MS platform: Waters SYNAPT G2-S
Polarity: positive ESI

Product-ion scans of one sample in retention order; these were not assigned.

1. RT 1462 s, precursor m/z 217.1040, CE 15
116.9151	693
134.0719	367
144.0786	469
146.0934	367
148.0465	918
162.0822	427
163.1258	999
175.1252	591
179.1072	489
188.1302	795
189.1112	408
191.1523	469
202.0960	326
203.0866	387

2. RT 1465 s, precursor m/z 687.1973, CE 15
207.0321	619
209.0290	243
221.0823	501
222.0845	400
268.9989	402
283.0475	552
341.0124	306
341.0187	416
342.0124	417
343.0132	999
344.0148	205
355.0685	201
356.0691	182
357.0652	234
361.0212	238
401.9846	205
402.9809	393
429.0890	401
430.0879	420
431.0789	224
431.0901	269
687.1954	259

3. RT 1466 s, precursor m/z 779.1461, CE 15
117.0884	54
133.1042	44
170.1159	34
266.9989	54
303.7621	35
313.1173	32
328.9279	37
429.0772	56
458.1577	34
483.7296	32
503.3949	55
509.4542	32
510.4611	35
641.4967	32
647.1558	32
651.3433	44
708.5954	53
720.4562	71
741.4120	44
743.6149	38
760.5466	68
779.1433	999

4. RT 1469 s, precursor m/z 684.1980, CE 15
147.0657	184
198.2492	133
207.0314	350
209.0300	79
221.0845	344
222.0878	78
225.0417	79
266.9982	223
281.0492	228
324.9854	120
341.0167	999
342.0172	289
343.0158	184
355.0681	336
356.0715	104
400.9805	88
400.9897	65
401.9856	62
429.0863	482
430.0876	247
431.0854	119
684.1907	89

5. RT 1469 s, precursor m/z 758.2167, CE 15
147.0658	173
149.0447	76
207.0315	229
221.0828	300
222.0851	75
266.9964	102
281.0502	999
282.0514	247
283.0485	109
326.9643	107
341.0169	457
342.0161	91
343.0154	70
355.0661	144
356.0700	77
415.0359	184
416.0341	70
429.0859	153
430.0866	73
503.1044	144
504.1005	68
758.2126	135

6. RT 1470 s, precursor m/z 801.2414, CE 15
112.8965	641
184.0731	879
246.1621	626
253.0407	701
283.2630	477
349.1798	686
368.8872	552
381.3810	999
382.6648	656
397.2252	969
400.9823	492
409.6815	522
434.0759	999
510.8716	701
520.8014	790
527.3503	656
654.3666	581
670.3608	597
670.6321	522
672.9988	522
787.4868	820
799.6302	745

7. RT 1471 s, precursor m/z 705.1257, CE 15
112.8957	92
184.0754	60
269.9944	63
285.9287	124
303.8320	58
305.8603	86
334.0410	52
379.1758	69
423.3380	47
438.3344	44
442.8212	42
456.2455	50
507.7883	76
526.3186	100
595.8898	66
601.3539	50
643.1403	79
656.5522	81
684.8532	94
699.3338	74
703.4810	42
705.1299	999

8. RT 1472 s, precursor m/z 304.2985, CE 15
130.8722	30
133.1674	48
154.8523	30
160.9932	51
171.8281	35
186.0901	33
206.1154	29
212.1048	36
212.2378	763
213.2376	43
221.0281	36
228.1390	33
230.1281	25
232.1298	42
236.1846	27
256.1378	27
262.1794	102
263.9614	36
268.9845	36
287.8686	37
298.2616	49
304.2968	999

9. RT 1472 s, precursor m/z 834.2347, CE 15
147.0661	301
207.0315	251
221.0840	772
222.0840	201
266.9974	421
281.0424	126
281.0509	763
282.0512	631
283.0464	525
326.9652	141
327.9722	137
341.0177	328
343.0126	152
355.0689	999
356.0663	462
356.0754	241
357.0666	622
400.9817	120
415.0339	280
416.0336	140
504.1112	132
834.2321	275

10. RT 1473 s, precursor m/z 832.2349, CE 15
147.0656	127
149.0456	64
207.0312	172
209.0351	43
221.0839	414
222.0833	81
266.9958	131
267.0027	75
281.0504	500
282.0460	49
282.0534	69
283.0487	93
326.9644	96
341.0166	295
342.0168	65
355.0688	999
356.0683	268
357.0641	95
401.9846	48
415.0348	88
429.0882	73
832.2324	129

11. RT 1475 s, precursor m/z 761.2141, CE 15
147.0672	249
149.0448	186
207.0296	178
209.0276	132
221.0826	344
222.0851	120
223.0827	110
281.0500	999
282.0504	528
283.0471	635
327.9655	119
328.9626	133
341.0168	187
342.0190	200
343.0177	364
344.0146	124
415.0331	191
416.0387	148
431.0790	134
505.1014	292
530.4487	218
761.2143	209

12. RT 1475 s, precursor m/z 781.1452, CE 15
114.8955	53
176.8722	60
200.1231	51
341.0188	59
397.0139	53
475.8873	50
488.3933	73
488.6605	53
496.7003	69
499.3187	75
509.4575	99
510.4576	85
512.5616	50
535.4688	96
537.4894	78
539.3885	71
587.9833	64
622.0568	133
723.2722	51
742.4236	83
751.7904	78
781.1481	999

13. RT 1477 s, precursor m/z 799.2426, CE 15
184.0725	586
227.2028	559
228.2337	906
266.9268	586
294.2275	546
403.2229	879
444.1827	440
458.4460	799
460.2775	599
469.0206	919
476.2816	853
481.2641	480
509.3906	533
540.3236	613
602.3163	466
603.5358	999
609.4368	440
659.5024	613
703.4177	533
736.7463	493
748.7015	559
761.3503	706

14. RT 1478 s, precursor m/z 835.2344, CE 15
147.0662	312
207.0288	129
208.0350	121
221.0842	670
222.0865	176
223.0836	342
266.9998	188
267.9969	171
281.0493	871
282.0542	364
283.0487	282
328.9613	167
341.0235	126
342.0122	176
343.0130	165
355.0686	999
356.0690	724
357.0635	723
358.0609	267
417.0298	206
431.0837	133
835.2260	335

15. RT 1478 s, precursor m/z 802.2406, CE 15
102.0539	477
116.0623	701
138.0573	879
141.0693	626
155.1544	388
174.8502	462
184.0750	671
295.6933	403
343.1050	388
427.8557	850
443.2997	418
453.3270	611
472.0059	373
598.7611	701
626.2554	447
645.2979	999
680.6016	745
712.9703	552
729.1561	611
729.2527	581
770.5971	418
771.1405	388

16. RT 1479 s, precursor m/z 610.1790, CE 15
147.0657	412
221.0839	812
255.7721	89
265.0160	192
266.9988	999
267.9987	234
268.9878	107
281.0462	621
281.0524	547
282.0523	201
326.9613	156
355.0662	480
355.0732	695
356.0635	180
356.0726	277
357.0657	329
400.9803	283
401.9796	100
402.9845	110
415.0364	81
416.0382	85
591.2148	88

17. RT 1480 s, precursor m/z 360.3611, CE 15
145.8966	40
167.1505	55
171.1404	47
197.1325	71
203.2488	45
205.8394	51
206.9066	45
222.7455	45
238.1224	49
240.2745	105
260.0699	68
268.2970	400
268.7574	53
269.3081	63
277.3282	48
287.2917	54
312.9104	50
322.9444	58
326.9873	50
343.9261	50
346.9860	79
360.3613	999

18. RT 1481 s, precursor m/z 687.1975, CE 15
147.0657	166
207.0334	199
209.0294	183
221.0834	258
222.0836	118
223.0792	205
281.0476	248
283.0465	148
341.0161	411
341.0235	112
342.0137	186
342.0210	120
343.0156	999
344.0177	163
356.0662	117
357.0610	288
429.0887	220
430.0899	118
431.0834	490
432.0851	231
582.6420	106
687.1968	123

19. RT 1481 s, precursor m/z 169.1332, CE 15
101.0916	999
101.1143	301
108.0567	114
110.0960	72
114.0583	76
118.1470	153
126.0176	53
133.0161	137
137.0920	88
142.0748	69

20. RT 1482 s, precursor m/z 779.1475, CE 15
111.0833	37
112.8941	74
340.2925	36
388.7050	57
414.3479	38
446.7740	33
457.7729	33
495.4487	34
500.3912	52
506.7732	65
507.4010	30
507.4364	48
509.4485	43
523.4739	47
535.4737	32
561.0968	35
569.3151	46
632.3355	31
686.1324	31
699.3419	53
774.4908	81
779.1418	999

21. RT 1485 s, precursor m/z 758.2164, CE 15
147.0650	205
207.0316	203
208.0335	57
221.0830	266
222.0818	62
266.9970	107
281.0499	999
282.0499	292
283.0481	119
326.9639	173
341.0157	552
342.0168	165
343.0122	80
355.0675	161
356.0711	63
415.0318	162
416.0325	59
429.0850	176
430.0852	74
503.1008	192
504.1043	75
758.2131	144

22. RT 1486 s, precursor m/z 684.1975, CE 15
147.0663	293
149.0444	58
207.0324	443
221.0836	520
222.0854	67
266.9919	88
266.9997	157
267.9996	69
281.0506	307
324.9834	182
341.0156	999
342.0158	304
343.0131	248
355.0641	249
355.0714	210
356.0687	179
400.9824	115
429.0857	450
430.0790	73
430.0889	151
431.0829	132
684.1945	180

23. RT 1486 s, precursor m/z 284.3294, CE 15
120.9795	41
150.0151	358
153.0887	59
171.0897	34
173.1105	38
177.2281	315
178.9635	53
181.0871	52
185.1103	61
200.1171	80
203.1549	47
212.9696	86
222.9315	46
229.1075	37
241.1081	38
250.9608	57
250.9689	176
252.9460	103
252.9836	50
266.9955	118
282.2152	47
284.3310	999

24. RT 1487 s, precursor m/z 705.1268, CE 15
127.9160	114
176.8762	194
185.2037	177
259.1470	139
262.7584	111
283.2588	132
299.0997	211
317.9358	118
359.6833	132
372.6611	180
377.9283	149
434.7770	118
450.6961	149
472.7113	132
495.2693	128
519.2598	170
532.2365	208
664.3524	118
678.5601	142
682.2783	128
705.1207	947
705.1362	999

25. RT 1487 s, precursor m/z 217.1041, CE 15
106.0643	736
129.0674	386
134.0841	666
145.0871	365
146.0706	263
146.0934	263
148.1090	438
160.0643	438
162.1097	561
172.0840	561
193.1328	350
199.8665	789
203.1569	298
217.1006	999

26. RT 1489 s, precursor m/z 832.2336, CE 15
147.0656	172
207.0321	178
221.0841	468
222.0842	59
223.0814	56
266.9976	216
281.0495	706
282.0518	121
283.0427	57
283.0486	59
326.9652	112
341.0156	305
342.0177	47
355.0673	999
356.0692	301
357.0665	227
400.9817	45
415.0334	132
429.0817	53
430.0844	52
503.1048	76
832.2242	125

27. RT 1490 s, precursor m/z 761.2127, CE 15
147.0666	486
148.0680	125
221.0841	307
222.0831	184
241.8616	156
266.9968	176
281.0488	999
282.0518	595
283.0457	662
283.0562	239
284.0503	183
328.9605	169
341.0171	407
342.0174	333
343.0150	374
355.0680	215
356.0699	132
357.0642	211
431.0860	126
504.1040	124
505.0989	146
761.2100	163

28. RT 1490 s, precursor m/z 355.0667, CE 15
124.0622	107
155.0861	103
178.9635	95
179.0103	999
197.0873	130
207.0141	118
223.2082	130
223.9376	95
238.9731	198
241.1240	84
250.9644	473
251.9729	175
266.9922	175
267.0004	151
310.2749	137
326.9653	202
328.0037	92
330.2089	118
341.0104	144
341.0181	158
350.2813	145
355.0682	126

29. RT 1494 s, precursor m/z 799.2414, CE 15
112.8931	624
112.8988	451
151.0950	383
184.0714	999
209.0317	479
263.2308	793
328.2200	479
339.2901	424
355.0692	452
356.0620	315
366.3336	328
407.2691	397
448.6828	301
489.3213	520
505.2897	369
537.6731	315
573.3630	356
728.3264	369
736.4526	315
782.5270	315
794.3157	424
797.4855	328

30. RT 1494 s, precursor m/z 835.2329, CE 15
147.0656	393
207.0316	558
221.0840	756
223.0802	188
267.0016	203
281.0504	999
282.0505	453
283.0467	638
341.0172	408
342.0199	235
343.0147	361
355.0671	884
356.0630	308
356.0716	323
357.0657	977
357.0776	245
402.9805	193
415.0351	278
416.0396	152
430.0943	155
431.0887	150
835.2336	316
